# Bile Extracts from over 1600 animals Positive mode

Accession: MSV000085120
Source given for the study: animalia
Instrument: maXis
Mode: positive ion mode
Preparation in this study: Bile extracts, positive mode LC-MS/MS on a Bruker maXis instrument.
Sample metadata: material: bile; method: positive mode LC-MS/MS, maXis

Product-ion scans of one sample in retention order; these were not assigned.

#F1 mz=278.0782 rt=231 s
30-100%: 121.0332 149.0272 165.0581
5-30%: 105.0784 117.0789 122.0314 147.0605 148.9992 150.0320 165.0341 166.0618 169.0924 191.0840 205.1039 217.1165 218.1062 234.1181 276.1977

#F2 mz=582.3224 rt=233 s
30-100%: 133.0910 165.0586 177.1153
5-30%: 102.0761 103.0461 117.0959 124.0869 131.0766 134.0952 178.1187 187.1490 195.1229 221.1414 239.1521 283.1691 292.0941
0-5%: 166.0638 199.1493

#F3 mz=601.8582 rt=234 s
30-100%: 133.0901 177.1157
5-30%: 103.0418 131.0735 134.0932 144.0750 165.0620 166.0894 175.0911 178.1123 199.1232 210.1212 221.1405 239.1496 283.1805 523.2739
0-5%: 117.0953 451.3272

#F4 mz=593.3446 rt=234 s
30-100%: 133.0892 177.1170
5-30%: 131.0756 134.0891 144.0794 155.1016 165.0575 175.1042 210.1150 221.1391 239.1447 265.1479 283.1708 287.1451 327.2045 419.2161 540.2710 556.2529

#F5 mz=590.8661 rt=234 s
30-100%: 103.0469 133.0906 177.1131
5-30%: 102.0714 104.0450 131.0762 147.0688 175.0975 221.1416 250.1108 283.1728 284.1701 363.1218 516.2794 518.2737 534.2924 552.2881 556.2769

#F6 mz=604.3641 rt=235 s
30-100%: 133.0907 177.1138 377.1426
5-30%: 103.0444 111.0814 113.0663 117.0972 124.0841 131.0719 146.1002 221.1379 239.1479 283.1619 378.1357 509.3160 534.2813
0-5%: 102.0749 299.1581

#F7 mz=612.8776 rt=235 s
30-100%: 133.0909 177.1144
5-30%: 102.0729 131.0724 133.0591 134.0943 155.1056 166.0886 178.1216 221.1423 222.1439 283.1747 321.1273 321.1518 322.1398 377.1576 378.1524 611.3212

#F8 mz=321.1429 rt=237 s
30-100%: 146.9860 221.0579 321.1448
5-30%: 120.9724 141.0940 180.9594 203.0470 216.9782 241.0996 273.0410
0-5%: 105.0399 145.0573 148.9940 164.9983 213.1074 222.0569 255.0290 274.0504

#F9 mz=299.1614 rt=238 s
30-100%: 98.9904
5-30%: 101.1036 125.0061 143.0146 199.0464 199.0766 241.0984
0-5%: 100.9990 105.0424 105.0713 107.0875 125.0339 190.9675 200.0867 213.0814 213.1017 216.9604 249.0786

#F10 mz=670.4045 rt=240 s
30-100%: 133.0896 177.1135
5-30%: 103.0450 117.0932 131.0739 177.0722 205.1462 221.1374 233.1273 283.1751 299.1637 321.1344 327.0849 341.1156 369.1862 370.1884 377.1489 391.1482

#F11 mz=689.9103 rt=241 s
30-100%: 133.0890 177.1150 391.1612
5-30%: 102.0744 144.0827 166.0944 175.0965 188.1058 221.1399 227.1123 239.1492 283.1779 327.1975 392.1661 393.1721
0-5%: 232.1288 265.1688 309.1810

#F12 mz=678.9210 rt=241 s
30-100%: 133.0911 177.1167 377.1450
5-30%: 102.0714 103.0408 188.1013 199.1258 221.1410 227.1134 279.1364 283.1582 297.1571 299.1685 321.1436 353.2265 378.1449 391.1644 677.3592
